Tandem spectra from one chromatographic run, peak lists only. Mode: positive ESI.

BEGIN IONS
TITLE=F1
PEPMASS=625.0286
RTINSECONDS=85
168.976 1
245.937 2
269.937 2
289.943 3
290.927 1
291.939 2
309.951 1
329.958 1
331.953 3
351.961 2
353.956 2
373.966 1
393.972 5
395.964 2
411.976 1
413.977 4
415.972 3
455.984 4
457.984 1
475.992 3
477.988 10
478.991 2
540.006 20
541.009 4
558.018 6
559.020 2
622.028 100
623.031 35
END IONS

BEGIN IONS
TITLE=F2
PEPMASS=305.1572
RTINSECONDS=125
94.034 6
98.024 8
122.035 21
123.037 11
137.059 86
138.063 23
142.075 6
143.021 7
152.065 7
161.059 8
165.063 13
165.092 7
181.071 8
182.077 5
183.107 8
195.086 6
197.053 7
203.017 8
207.102 7
211.071 5
213.094 7
218.019 7
226.064 7
233.067 9
241.080 5
258.093 6
305.157 100
END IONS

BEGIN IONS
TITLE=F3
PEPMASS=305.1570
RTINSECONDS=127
93.074 9
94.042 6
95.088 8
106.042 10
107.041 7
122.035 17
123.041 8
126.057 7
137.060 100
138.062 6
147.067 7
151.037 7
153.068 19
181.062 6
182.068 8
187.114 7
196.097 8
207.138 8
222.035 7
234.071 7
239.061 9
241.084 7
242.086 5
253.082 9
273.069 8
280.054 8
287.085 5
305.154 21
END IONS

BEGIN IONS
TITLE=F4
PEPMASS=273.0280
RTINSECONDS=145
80.048 5
81.069 3
82.044 3
85.067 3
92.016 2
92.049 54
93.051 6
97.060 3
98.027 2
108.044 100
109.046 21
110.060 4
111.082 3
135.045 4
136.079 3
137.062 3
143.086 3
153.019 3
156.012 36
157.012 5
163.024 3
168.076 3
177.019 3
181.126 3
185.090 3
235.126 3
238.162 3
256.130 3
END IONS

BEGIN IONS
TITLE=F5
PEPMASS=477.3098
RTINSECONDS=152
87.042 39
89.059 64
97.025 51
103.039 42
107.049 100
115.037 71
133.047 48
133.084 97
149.061 97
151.041 57
151.096 39
161.007 36
163.074 56
167.071 49
177.114 74
193.052 36
204.119 35
215.138 52
216.141 36
227.068 36
235.102 40
244.112 37
249.145 37
251.123 47
262.087 35
265.060 40
268.071 39
284.114 40
END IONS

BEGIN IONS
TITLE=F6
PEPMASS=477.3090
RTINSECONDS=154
85.026 29
87.046 37
89.060 100
107.048 93
115.037 49
131.052 21
133.045 43
133.084 58
135.082 19
137.080 21
139.043 19
145.051 34
149.059 36
149.095 29
151.036 22
171.097 21
175.048 19
177.115 27
181.047 37
185.095 30
187.076 20
192.110 21
265.093 34
265.148 25
283.156 24
297.115 30
365.145 22
367.105 22
END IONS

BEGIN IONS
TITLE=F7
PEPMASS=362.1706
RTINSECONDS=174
103.055 5
109.064 7
119.048 7
129.071 6
137.057 8
139.039 5
140.046 22
150.065 6
153.054 5
162.070 5
167.073 9
171.065 6
175.074 6
179.080 7
181.049 100
181.089 5
182.053 15
187.075 5
189.090 5
195.085 6
198.101 6
199.060 5
226.092 5
232.075 5
272.101 5
301.097 6
315.121 8
318.146 5
END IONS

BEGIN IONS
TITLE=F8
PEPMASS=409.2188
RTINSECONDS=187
82.051 9
84.084 8
91.054 9
95.045 9
95.059 9
125.077 8
144.057 9
145.096 9
154.080 9
179.068 10
196.089 11
210.881 8
220.139 9
223.095 15
257.045 9
257.074 12
312.123 8
331.218 10
335.177 9
348.230 8
349.163 9
360.140 12
389.188 24
391.207 28
392.208 13
393.207 12
407.206 36
409.221 100
END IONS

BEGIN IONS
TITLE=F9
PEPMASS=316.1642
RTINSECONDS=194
89.955 3
103.048 5
105.069 27
106.918 4
107.048 100
107.073 7
108.052 21
109.065 5
113.098 3
121.062 8
125.063 4
131.041 7
133.065 83
134.067 10
141.075 3
145.104 4
150.055 4
155.071 3
157.098 3
173.080 5
191.115 3
199.072 5
207.123 4
218.113 4
223.084 6
237.089 5
259.019 4
269.069 4
END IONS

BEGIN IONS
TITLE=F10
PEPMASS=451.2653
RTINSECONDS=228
97.115 8
120.090 9
123.046 10
123.078 20
125.057 13
133.081 9
151.075 11
171.104 13
173.078 8
187.099 9
205.124 13
211.095 12
217.100 8
227.139 12
228.132 9
255.066 9
263.131 13
271.085 10
309.174 9
335.185 23
362.199 10
363.175 15
365.251 9
393.223 10
399.225 9
433.255 17
449.249 56
451.263 100
END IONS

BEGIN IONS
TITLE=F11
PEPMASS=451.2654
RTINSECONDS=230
110.108 8
119.049 14
123.039 16
133.099 10
148.124 9
149.057 12
153.026 11
165.097 9
176.072 10
191.106 13
195.025 9
221.118 14
223.135 9
228.129 9
249.104 13
251.166 9
287.138 11
294.198 8
299.100 10
311.144 9
335.182 43
387.221 10
393.224 14
397.104 9
433.260 11
434.255 12
449.250 50
451.265 100
END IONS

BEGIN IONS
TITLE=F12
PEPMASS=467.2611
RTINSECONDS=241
111.078 14
139.048 12
155.065 10
157.087 9
184.075 12
191.104 9
195.100 14
221.085 11
229.091 15
233.102 14
245.137 27
251.127 100
252.131 12
265.140 12
267.131 10
275.127 11
293.138 16
307.152 14
309.130 10
309.171 15
351.178 11
361.228 12
385.237 10
447.230 9
449.276 11
465.241 21
465.285 17
467.261 21
END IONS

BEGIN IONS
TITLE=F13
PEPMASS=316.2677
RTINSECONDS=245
81.068 2
85.101 1
95.086 4
137.133 2
155.143 16
156.147 2
212.201 100
213.204 15
END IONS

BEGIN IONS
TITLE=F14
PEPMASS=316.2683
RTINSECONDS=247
77.036 1
85.100 2
95.085 4
105.059 1
107.049 2
109.099 1
119.087 1
137.131 5
145.102 2
148.110 1
155.111 2
155.142 17
156.148 4
175.112 1
184.167 1
187.044 1
189.053 1
194.086 1
197.108 1
209.118 1
212.201 100
212.254 1
213.204 16
214.082 1
214.204 2
215.068 1
227.107 2
287.080 1
END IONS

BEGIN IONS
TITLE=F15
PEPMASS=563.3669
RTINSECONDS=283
79.054 9
93.043 9
123.080 9
125.096 16
135.079 11
147.049 9
149.098 9
151.113 14
161.079 9
167.072 19
177.057 12
189.113 12
213.120 14
219.104 9
227.130 12
241.156 10
251.130 14
257.125 13
301.149 10
305.133 9
366.082 9
405.196 14
424.703 9
545.305 12
547.358 11
561.272 9
561.333 28
563.361 100
END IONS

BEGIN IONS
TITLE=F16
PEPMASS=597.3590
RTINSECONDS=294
97.098 6
99.042 6
121.101 8
171.139 18
179.068 6
183.136 6
191.071 9
197.078 9
205.123 6
211.094 7
245.110 6
271.168 8
293.137 6
313.130 7
339.295 6
351.217 7
353.193 8
355.210 7
395.209 7
411.210 7
423.197 18
424.198 11
439.218 7
579.269 9
579.353 7
595.309 11
595.345 10
597.360 100
END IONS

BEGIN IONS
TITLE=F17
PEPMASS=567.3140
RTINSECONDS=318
98.106 9
99.044 9
135.079 15
149.099 13
165.090 21
179.071 9
203.148 9
208.131 12
231.143 10
251.160 13
253.964 13
259.169 10
267.158 9
338.686 11
365.138 10
379.208 12
393.231 11
394.236 13
395.204 11
408.269 10
409.223 14
410.218 9
421.227 15
448.285 9
475.261 10
565.330 25
565.364 27
567.318 100
END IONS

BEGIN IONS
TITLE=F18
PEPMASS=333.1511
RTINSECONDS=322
95.086 2
99.042 2
104.915 2
105.033 63
106.037 9
107.037 3
109.062 2
115.977 2
120.077 2
134.015 2
148.991 3
149.059 100
149.101 3
149.120 3
150.065 17
151.067 2
155.043 3
176.114 2
196.142 3
197.010 2
199.106 2
216.025 2
220.198 2
237.048 2
241.085 2
255.022 2
277.272 2
END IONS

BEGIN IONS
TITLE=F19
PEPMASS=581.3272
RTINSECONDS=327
143.105 10
145.065 9
146.023 10
155.110 15
163.115 10
189.113 14
196.111 10
207.098 9
211.095 22
245.144 10
249.149 15
301.097 10
352.210 12
363.218 10
377.177 12
393.223 18
394.224 11
397.244 11
399.235 11
407.244 11
409.225 10
410.216 13
421.220 15
422.226 12
465.275 10
479.251 11
579.343 49
581.328 100
END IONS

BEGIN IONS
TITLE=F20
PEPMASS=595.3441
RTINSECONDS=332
107.087 12
125.096 11
127.071 7
165.051 7
179.036 7
189.112 10
199.112 7
207.131 7
209.112 9
227.126 7
231.126 7
239.127 12
254.259 7
316.213 7
355.155 10
373.232 8
407.247 12
409.222 14
435.236 14
436.236 7
437.212 8
455.215 7
461.286 8
592.375 7
593.299 9
593.334 17
593.393 11
595.344 100
END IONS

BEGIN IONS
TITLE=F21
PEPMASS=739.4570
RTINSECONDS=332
148.083 7
156.116 8
167.106 9
171.103 9
187.114 10
189.114 12
191.145 7
199.173 11
227.128 10
227.205 8
245.134 11
263.128 8
268.265 8
282.278 9
326.203 13
351.209 11
397.227 12
409.221 15
549.302 10
551.357 12
553.339 11
597.329 8
619.526 9
691.366 8
736.382 9
737.431 36
737.500 55
739.458 100
END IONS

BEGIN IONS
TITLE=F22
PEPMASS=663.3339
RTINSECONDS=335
119.087 10
125.095 14
147.113 13
149.070 10
151.067 17
153.093 10
171.102 29
184.073 22
189.121 11
195.131 10
201.154 13
211.096 13
213.111 13
227.126 17
230.161 14
245.137 23
249.107 35
277.215 10
355.156 35
374.370 11
437.213 28
452.234 13
455.262 11
475.230 57
477.250 10
503.285 15
661.394 12
663.335 100
END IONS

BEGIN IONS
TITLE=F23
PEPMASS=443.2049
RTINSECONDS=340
93.068 6
105.066 7
121.099 8
125.092 11
133.099 6
141.089 7
142.938 12
145.069 7
153.127 7
156.116 6
160.945 7
191.145 7
193.121 9
195.094 7
195.126 9
219.147 7
235.166 13
277.225 7
290.212 6
319.159 10
321.183 7
340.201 7
363.249 14
399.176 6
405.168 7
409.142 7
423.128 7
443.206 100
END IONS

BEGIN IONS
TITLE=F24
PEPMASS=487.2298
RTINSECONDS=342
102.091 5
113.091 5
121.063 5
142.938 11
146.110 5
161.061 5
175.209 5
183.094 5
187.111 6
195.119 5
197.124 5
207.098 5
245.224 5
246.082 5
279.171 5
283.245 5
315.196 6
332.215 5
334.193 5
367.282 10
368.303 5
372.100 5
375.219 5
377.254 5
379.241 5
383.281 8
407.276 7
487.229 100
END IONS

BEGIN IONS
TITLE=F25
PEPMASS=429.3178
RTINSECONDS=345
98.061 9
105.083 8
125.097 8
127.114 8
129.055 10
147.079 9
149.091 10
149.142 10
150.959 8
157.096 10
161.138 9
167.063 9
170.127 11
183.050 9
203.102 9
231.219 10
241.072 9
261.177 9
269.173 13
277.180 9
306.187 9
306.271 10
323.196 9
331.221 15
369.162 11
394.165 11
411.169 17
429.317 100
END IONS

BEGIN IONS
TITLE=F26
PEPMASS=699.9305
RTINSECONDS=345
89.056 6
95.050 4
107.084 6
113.060 4
123.118 4
133.086 5
137.062 6
155.145 4
161.093 5
181.088 4
183.102 5
183.174 6
189.115 5
201.098 4
227.200 100
228.204 10
229.204 5
283.128 5
305.164 6
437.239 5
511.345 6
531.285 5
564.275 4
599.314 4
619.388 4
697.410 11
698.389 5
698.425 7
END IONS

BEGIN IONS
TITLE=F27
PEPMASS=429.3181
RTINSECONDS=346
95.084 6
107.054 6
109.062 7
135.119 6
145.104 6
147.173 6
167.043 6
179.104 6
185.136 6
191.054 5
191.186 6
209.074 6
211.153 6
227.053 5
227.133 7
229.155 5
244.167 5
257.064 6
261.068 6
279.183 7
313.203 6
324.326 6
331.215 18
347.194 5
349.224 7
389.159 6
411.168 14
429.317 100
END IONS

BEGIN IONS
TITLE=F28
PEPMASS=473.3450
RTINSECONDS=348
93.070 8
105.070 6
107.084 7
111.038 8
149.042 7
151.150 7
153.101 8
179.103 7
183.104 8
185.111 8
197.127 7
201.149 6
207.124 7
212.156 6
225.044 7
227.127 7
231.122 7
233.058 7
287.150 7
289.073 7
293.208 7
319.280 7
329.141 7
349.178 7
353.242 7
411.173 6
458.255 7
473.344 100
END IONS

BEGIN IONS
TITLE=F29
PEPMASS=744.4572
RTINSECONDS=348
97.100 8
123.080 7
125.094 13
133.084 11
137.096 7
163.114 7
171.105 8
175.100 9
189.112 12
199.096 8
227.128 21
227.201 100
228.129 9
228.201 15
243.121 8
267.158 9
291.191 7
293.210 11
345.204 9
397.225 10
399.176 9
399.235 11
415.230 26
437.251 8
519.334 7
555.349 8
571.319 8
741.407 10
END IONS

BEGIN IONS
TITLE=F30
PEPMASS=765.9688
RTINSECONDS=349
89.057 8
111.042 8
125.096 12
133.098 8
177.112 11
184.069 11
191.102 7
227.128 12
227.200 100
228.172 8
228.202 25
229.210 6
245.138 7
273.186 7
349.185 11
351.216 10
365.220 7
385.291 12
393.210 7
398.215 6
437.221 15
575.378 8
577.334 8
614.350 7
619.432 7
719.428 7
763.409 14
764.440 11
END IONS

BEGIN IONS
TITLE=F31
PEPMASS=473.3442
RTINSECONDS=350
107.084 8
109.024 8
109.099 8
111.080 8
125.095 10
133.085 8
137.129 7
145.100 13
153.090 7
156.089 8
165.097 7
189.127 14
197.132 8
197.175 9
229.107 8
230.136 8
243.052 8
243.179 10
245.066 8
253.117 8
296.265 9
349.137 9
371.912 9
373.202 8
413.298 8
435.262 8
438.392 9
473.344 100
END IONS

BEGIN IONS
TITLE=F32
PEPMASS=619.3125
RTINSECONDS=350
125.095 3
125.984 3
129.054 3
133.086 4
183.099 5
201.111 6
213.112 5
227.130 4
255.161 4
267.937 5
289.944 4
329.957 4
331.951 7
351.963 4
391.979 3
393.971 12
395.966 4
413.976 7
414.964 4
415.972 9
455.987 12
475.993 13
477.990 24
499.359 5
540.006 43
541.009 5
558.020 16
619.310 100
END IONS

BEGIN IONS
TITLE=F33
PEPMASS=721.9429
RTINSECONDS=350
101.059 11
109.099 11
121.098 9
155.142 12
167.111 10
171.101 11
173.078 17
189.112 10
193.122 13
194.119 9
227.126 12
227.201 100
228.205 35
245.141 10
287.147 15
304.181 9
315.672 9
342.268 15
361.237 11
415.243 10
473.340 11
525.287 9
531.263 11
537.342 10
565.307 10
718.483 9
719.407 9
719.447 13
END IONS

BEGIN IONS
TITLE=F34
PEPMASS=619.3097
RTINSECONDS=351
125.992 5
167.942 4
209.119 3
245.941 5
288.926 3
289.944 4
290.925 3
291.939 3
309.954 3
311.949 3
329.958 5
331.952 5
351.960 5
352.943 3
373.966 4
393.970 10
413.977 5
415.969 6
455.986 7
457.982 3
475.997 12
477.989 16
499.360 9
540.007 42
541.006 5
558.017 12
617.361 4
619.309 100
END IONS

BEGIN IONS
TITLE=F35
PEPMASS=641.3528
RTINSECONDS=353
89.056 3
93.006 3
95.084 4
107.087 5
145.101 3
147.119 3
150.136 3
167.109 3
177.125 5
184.073 3
222.135 3
225.111 4
225.164 3
227.130 4
227.199 7
257.186 3
319.147 3
381.231 3
435.329 3
437.182 4
451.230 3
479.251 4
544.294 3
561.396 100
562.402 33
563.401 11
624.448 3
639.343 5
END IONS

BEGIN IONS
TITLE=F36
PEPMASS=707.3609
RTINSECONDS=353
95.088 3
133.086 4
149.099 4
149.132 3
157.084 3
171.103 6
189.111 3
191.106 3
215.107 2
217.124 3
265.124 2
371.229 2
395.292 3
401.234 2
403.255 2
416.239 3
437.192 4
443.209 3
447.310 3
521.269 4
587.416 3
605.410 5
606.428 5
607.427 11
608.429 2
691.427 2
705.406 3
707.361 100
END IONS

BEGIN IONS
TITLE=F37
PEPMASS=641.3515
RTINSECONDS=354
83.082 4
149.095 5
165.092 4
169.125 4
183.100 4
189.107 4
199.143 4
209.124 5
215.153 4
227.127 6
227.197 16
228.128 6
241.161 4
265.196 3
321.209 4
333.687 4
381.231 4
392.159 3
396.227 3
399.238 3
454.241 5
561.397 100
562.399 30
563.405 7
623.420 5
627.328 4
639.351 10
639.406 7
END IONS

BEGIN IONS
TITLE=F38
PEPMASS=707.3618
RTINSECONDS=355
125.096 4
135.085 3
139.076 5
155.110 2
163.107 3
167.110 2
179.140 3
181.123 3
184.071 4
209.123 3
227.127 5
245.139 6
263.127 3
265.105 3
307.189 3
309.136 3
379.221 3
415.235 5
507.307 3
521.272 3
606.435 5
607.431 8
609.427 3
665.361 3
704.376 3
705.383 6
705.422 4
707.360 100
END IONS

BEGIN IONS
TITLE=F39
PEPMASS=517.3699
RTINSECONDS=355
88.050 70
95.083 65
107.087 93
120.101 61
123.043 54
123.120 60
133.076 68
143.087 58
159.084 58
168.110 54
184.075 100
189.110 56
205.122 56
220.112 56
243.115 96
243.145 65
265.151 54
275.143 58
287.126 68
289.168 58
311.114 56
312.207 58
330.251 56
363.302 61
371.180 68
423.280 65
453.298 74
515.313 79
END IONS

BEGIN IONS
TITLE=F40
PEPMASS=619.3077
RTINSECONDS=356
125.094 4
189.113 5
227.129 8
245.140 4
247.929 5
269.939 6
274.934 5
287.947 5
289.940 9
291.940 6
309.953 5
329.960 8
331.952 11
332.938 5
333.950 5
351.962 5
393.972 18
413.976 17
415.973 15
443.261 6
455.989 16
457.983 7
475.995 15
477.989 25
499.359 7
540.007 90
558.017 31
619.308 100
END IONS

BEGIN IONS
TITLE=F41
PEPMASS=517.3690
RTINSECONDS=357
99.046 33
125.094 70
135.117 33
139.115 31
141.084 30
145.100 34
163.160 30
167.107 32
179.105 35
182.108 36
184.073 100
188.118 35
205.119 37
227.127 31
229.198 40
242.147 35
249.185 31
253.136 36
262.195 35
303.216 36
313.216 37
317.170 32
386.164 31
455.212 32
465.322 34
469.311 39
514.297 42
515.320 66
END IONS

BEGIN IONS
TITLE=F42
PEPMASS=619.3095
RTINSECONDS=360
89.059 5
121.064 5
125.994 5
133.086 7
165.092 4
177.114 5
209.117 5
233.189 20
247.935 4
277.217 16
289.945 4
311.945 5
331.954 4
351.962 7
373.966 4
393.971 9
413.978 9
415.971 6
416.962 4
455.990 10
457.981 4
475.994 16
477.990 19
499.361 6
540.006 44
541.011 7
558.019 16
619.309 100
END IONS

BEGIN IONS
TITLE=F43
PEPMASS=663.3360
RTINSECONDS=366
95.084 2
125.096 1
137.064 1
140.069 1
167.106 2
169.119 1
172.105 2
184.073 4
189.109 1
227.128 4
239.144 1
317.204 2
333.200 2
367.280 1
383.183 1
385.221 2
414.264 1
415.228 2
543.388 5
544.391 2
555.315 1
561.393 4
562.399 2
563.400 1
583.344 1
661.388 2
661.436 1
663.336 100
END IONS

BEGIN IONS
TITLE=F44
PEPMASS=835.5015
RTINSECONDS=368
127.074 2
133.084 3
155.074 2
177.113 1
184.072 1
193.124 1
205.086 1
213.163 1
223.112 1
227.201 16
228.203 4
229.152 2
229.206 4
251.127 2
283.084 2
404.275 1
483.261 1
737.371 2
737.502 11
737.652 1
738.510 4
739.514 1
740.503 2
814.527 2
816.525 2
831.551 2
832.551 2
835.502 100
END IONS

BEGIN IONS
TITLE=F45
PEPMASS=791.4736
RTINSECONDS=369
83.923 1
91.071 1
133.087 1
133.109 1
135.092 1
155.069 2
167.109 1
175.082 1
217.140 2
227.200 10
228.202 8
229.137 1
229.212 2
397.224 2
425.253 1
436.189 1
487.268 1
495.260 1
583.327 2
587.326 1
693.474 29
693.668 1
694.477 10
695.474 6
771.495 1
789.426 2
789.447 3
791.476 100
END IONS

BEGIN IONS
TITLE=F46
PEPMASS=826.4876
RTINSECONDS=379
97.104 7
125.096 6
135.082 9
148.023 5
184.073 7
189.110 29
190.111 5
227.129 82
228.130 18
239.235 6
243.127 7
245.139 100
246.138 16
255.232 22
256.235 5
275.156 6
283.264 10
313.239 6
313.273 67
314.277 9
315.279 5
483.367 37
484.370 17
517.368 6
680.289 5
823.493 6
824.476 10
826.495 15
END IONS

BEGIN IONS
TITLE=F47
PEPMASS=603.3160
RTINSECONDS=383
95.088 9
105.070 6
119.086 11
125.096 19
133.085 8
177.089 7
177.110 6
188.159 9
193.121 11
209.158 6
227.130 18
229.077 7
233.158 7
329.152 6
375.203 6
389.234 6
403.226 7
415.228 9
415.332 7
417.218 7
483.368 6
492.790 7
576.833 6
586.308 7
600.378 15
600.873 15
601.375 17
603.314 100
END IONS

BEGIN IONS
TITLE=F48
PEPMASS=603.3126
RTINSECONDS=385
77.029 5
89.058 6
95.084 8
111.000 5
125.093 8
125.135 6
129.091 6
135.114 7
142.938 6
151.108 6
171.118 6
177.110 7
201.160 6
207.140 8
209.128 6
210.121 6
249.104 8
269.210 8
277.208 8
287.157 7
431.277 7
471.232 6
483.367 8
484.374 6
600.375 6
600.881 12
601.346 7
603.314 100
END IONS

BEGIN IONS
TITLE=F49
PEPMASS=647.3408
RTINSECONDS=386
89.059 4
99.083 3
109.101 4
123.045 3
127.116 5
133.084 3
155.142 3
163.077 3
171.113 3
177.114 3
181.099 3
185.074 3
213.120 3
235.093 3
247.215 2
267.119 2
287.251 3
333.161 3
367.238 3
393.210 3
401.320 3
407.324 3
459.266 3
527.390 8
528.394 3
609.387 3
645.385 3
647.341 100
END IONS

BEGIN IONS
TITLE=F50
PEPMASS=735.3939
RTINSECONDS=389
167.074 6
219.137 4
221.141 6
223.139 4
227.122 7
246.176 4
253.107 4
279.081 4
293.208 7
295.171 4
321.205 6
335.228 7
341.191 4
349.202 5
387.215 4
401.209 5
421.253 6
442.194 5
484.168 5
549.307 4
634.459 6
635.462 12
636.490 5
715.411 4
733.430 15
733.501 5
733.552 5
735.394 100
END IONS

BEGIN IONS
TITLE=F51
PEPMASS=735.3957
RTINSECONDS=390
133.083 8
135.082 6
138.138 5
177.112 12
184.075 8
189.112 7
195.135 5
223.151 5
227.128 14
357.266 5
363.190 5
377.231 6
415.236 5
435.317 6
437.310 8
488.318 6
507.311 5
549.337 7
561.338 10
633.444 8
634.457 15
635.482 8
691.388 7
732.479 6
733.352 7
733.429 9
733.543 6
735.392 100
END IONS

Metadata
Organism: Homo sapiens
Acquired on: maXis
This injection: treatment: immunosuppressant therapy after organ transplant; material: hand skin swab; extract: methanol 100%; side: Left; clinical group: transplant recipients, chronic illness; method: reverse phase C18, ESI positive, maXis Impact HD; time: clinic visit
Data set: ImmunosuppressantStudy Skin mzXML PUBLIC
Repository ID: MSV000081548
